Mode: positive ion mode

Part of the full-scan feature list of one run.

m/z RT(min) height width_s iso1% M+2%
112.008 0.71 1.9e2 4 - -
111.012 0.71 1.9e2 4 - -
128.021 0.71 1.5e2 4 - -
149.954 0.71 1.3e2 5 - -
223.993 0.73 1.5e2 4 - -
114.102 0.74 3.3e2 3 - -
131.129 0.75 2.9e2 5 - -
116.071 0.75 2.5e2 2 - -
628.821 0.77 2.6e2 2 - -
376.934 0.77 2.6e2 2 - -
528.761 0.77 1.2e2 3 - -
878.583 0.78 3.2e2 3 - -
1046.509 0.78 2.3e2 3 - -
526.761 0.78 2.1e2 3 - -
290.846 0.79 3.3e3 3 - -
542.732 0.79 1.9e3 3 8 55
458.770 0.79 1.4e3 3 8 47
292.848 0.79 1.2e3 3 - -
208.887 0.79 6.6e2 3 - -
716.620 0.79 6.4e2 3 - -
718.618 0.79 4.5e2 3 - -
710.659 0.79 4.0e2 3 - -
634.656 0.79 4.0e2 3 - -
794.625 0.79 3.8e2 3 - -
626.699 0.79 3.7e2 3 - -
464.733 0.79 3.6e2 3 - -
886.547 0.79 3.4e2 2 - -
880.590 0.79 3.1e2 3 - -
796.626 0.79 3.0e2 2 - -
1138.444 0.79 2.6e2 2 - -
1132.473 0.79 2.2e2 2 - -
466.729 0.79 1.7e2 2 - -
462.772 0.79 1.7e2 3 - -
291.854 0.79 1.5e2 3 - -
1214.432 0.79 1.4e2 3 57 -
1051.508 0.79 1.3e2 3 - -
206.881 0.79 1.9e3 3 - -
122.923 0.79 1.0e3 3 - -
632.660 0.79 5.7e2 3 - -
374.810 0.79 3.0e2 3 - -
546.734 0.79 2.8e2 3 - -
124.925 0.79 2.5e2 3 - -
628.698 0.79 2.5e2 3 - -
882.585 0.79 1.4e2 3 - -
212.849 0.80 5.4e2 5 - -
670.842 0.80 2.0e2 2 - -
870.565 0.80 1.3e2 2 - -
952.538 0.80 1.2e2 3 - -
208.974 0.81 6.8e2 2 - -
253.032 0.81 2.9e2 2 - -
112.897 0.81 2.6e2 2 - -
114.895 0.81 1.3e2 2 - -
222.989 0.82 9.8e2 2 - -
213.075 0.82 8.9e2 2 - -
222.031 0.82 1.7e2 2 - -
185.033 0.83 9.9e2 2 - -
176.125 0.83 2.9e2 2 - -
130.047 0.84 6.3e2 4 - -
147.076 0.84 4.5e2 3 - -
174.897 0.84 2.1e2 3 - -
104.102 0.85 6.6e2 5 - -
258.111 0.85 1.7e2 3 - -
148.059 0.86 4.3e2 3 13 -
159.077 0.87 1.4e2 3 - -
219.027 0.87 1.3e2 4 - -
455.118 0.90 2.0e2 3 18 -
263.016 0.92 4.0e2 6 - -
458.188 0.93 1.8e2 2 - -
325.114 0.94 5.1e2 4 - -
723.200 0.94 5.0e2 2 - -
383.080 0.94 4.7e2 3 - -
490.179 0.94 3.9e2 3 - -
783.222 0.94 3.6e2 3 - -
127.040 0.94 2.8e2 4 - -
343.124 0.94 2.4e2 2 - -
261.037 0.94 2.1e2 4 - -
448.169 0.94 2.0e2 3 - -
145.051 0.94 2.0e2 3 - -
739.166 0.94 1.9e2 4 - -
365.103 0.94 1.3e2 3 - -
163.060 0.94 1.3e2 3 - -
1066.329 0.94 1.3e2 2 - -
344.085 0.95 4.3e2 2 - -
182.032 0.95 4.0e2 2 - -
543.133 0.95 3.2e2 3 22 -
664.122 0.95 3.0e2 3 - -
820.084 0.95 2.5e2 3 - -
461.998 0.95 2.2e2 3 - -
837.141 0.95 1.4e2 4 - -
118.033 0.95 1.3e2 2 - -
124.040 0.95 1.2e2 2 - -
141.960 1.18 1.4e2 20 - -
182.031 1.25 2.0e2 3 - -
344.083 1.25 1.5e2 3 - -
118.087 1.28 1.6e2 4 - -
705.087 1.43 1.4e2 7 - -
150.060 1.43 1.2e2 6 - -
179.049 1.44 2.9e2 10 10 -
1080.087 1.46 1.2e2 7 46 49
974.216 1.47 2.9e2 6 41 34
667.127 1.47 1.3e2 7 28 23
309.096 1.48 5.0e2 10 - -
310.090 1.48 2.8e2 10 - -
482.110 1.51 1.4e2 7 - -
318.041 1.56 2.5e2 15 - -
693.044 1.57 1.5e2 13 - -
280.086 1.62 7.7e2 9 14 7
287.971 1.62 1.5e2 10 17 -
677.077 1.62 1.2e2 11 28 32
576.019 1.62 1.2e2 13 - -
639.124 1.62 4.5e2 9 26 22
360.042 1.62 2.8e2 10 - -
719.085 1.62 1.3e2 7 26 -
118.030 1.63 1.0e3 13 10 -
1052.084 1.63 1.8e2 10 48 57
663.084 1.63 1.3e2 10 - -
334.005 1.67 1.7e2 20 - -
332.998 1.67 2.2e2 21 - -
130.051 1.70 1.4e2 5 - -
141.960 1.78 1.3e2 67 - -
332.133 1.84 4.2e2 4 - -
173.142 1.84 1.5e2 3 - -
613.163 1.88 5.7e2 4 31 15
307.077 1.89 7.9e2 4 33 -
484.117 1.89 3.2e2 4 - -
308.086 1.89 2.8e2 4 - -
355.076 1.89 1.6e2 4 - -
182.082 1.89 1.6e2 3 - -
132.101 1.98 2.4e2 3 13 -
121.065 2.01 1.8e2 3 14 -
147.047 2.05 3.5e2 3 - -
132.102 2.06 2.4e2 3 10 -
180.089 2.18 1.4e2 3 - -
132.049 2.26 1.3e2 3 - -
538.128 2.32 2.1e2 3 30 22
209.045 2.41 1.3e2 2 - -
164.072 2.43 1.3e2 2 - -
210.075 2.44 3.9e2 3 - -
310.080 2.55 1.5e2 3 - -
240.051 2.55 2.0e2 3 - -
166.084 2.56 5.5e2 4 - -
120.080 2.56 4.4e2 4 - -
220.118 2.71 1.4e2 2 - -
125.024 2.75 1.5e2 3 - -
113.965 3.10 1.5e2 96 - -
191.035 3.22 1.2e2 3 - -
188.070 3.24 4.3e2 3 14 -
205.098 3.24 1.7e2 2 - -
414.160 3.35 1.3e3 3 22 15
252.106 3.35 1.2e3 3 - -
548.039 3.35 2.2e2 3 - -
253.113 3.35 2.1e2 2 - -
381.144 3.35 1.9e2 3 - -
254.108 3.35 1.7e2 2 - -
907.277 3.35 1.6e2 2 41 -
863.227 3.35 1.4e2 3 71 -
184.116 3.35 1.2e2 3 - -
202.125 3.36 5.1e2 4 17 8
502.990 3.36 1.9e2 4 - -
817.177 3.36 1.3e2 3 - -
207.057 3.37 7.8e2 3 - -
369.111 3.37 4.5e2 4 - -
130.065 3.37 2.6e2 4 - -
208.065 3.37 1.2e2 3 - -
225.076 3.42 1.3e2 3 - -
207.064 3.43 2.7e2 3 - -
369.119 3.53 1.7e2 3 25 -
279.136 3.57 2.3e2 3 - -
277.164 3.62 5.3e2 3 - -
369.118 3.69 2.1e2 4 24 -
741.229 3.74 1.3e3 3 35 11
595.171 3.74 3.3e2 2 36 9
433.115 3.74 2.2e2 3 - -
441.051 3.82 2.4e2 3 32 12
225.073 3.83 1.2e3 2 - -
664.113 3.83 4.4e2 2 - -
440.042 3.83 3.8e2 4 - -
208.072 3.83 3.5e2 3 - -
665.120 3.83 3.5e2 3 - -
386.121 3.83 3.0e2 5 - -
607.147 3.83 2.7e2 2 59 20
795.235 3.83 2.7e2 2 39 32
827.175 3.83 2.6e2 2 41 23
404.156 3.83 2.6e2 3 - -
790.283 3.83 2.1e2 3 39 -
387.129 3.83 2.0e2 3 - -
487.057 3.83 1.7e2 3 - -
409.113 3.83 1.5e2 4 - -
175.040 3.83 1.5e2 3 - -
425.085 3.83 1.4e2 3 - -
673.131 3.83 1.3e2 2 - -
636.161 3.83 1.2e2 2 - -
800.210 3.83 1.2e2 2 - -
226.082 3.84 2.1e2 3 - -
411.089 3.84 2.0e2 4 - -
224.070 3.84 1.9e2 4 - -
533.001 3.87 2.2e2 3 25 -
399.124 3.88 8.0e2 4 22 -
160.076 3.88 4.0e2 3 19 -
399.120 3.89 7.6e2 4 23 -
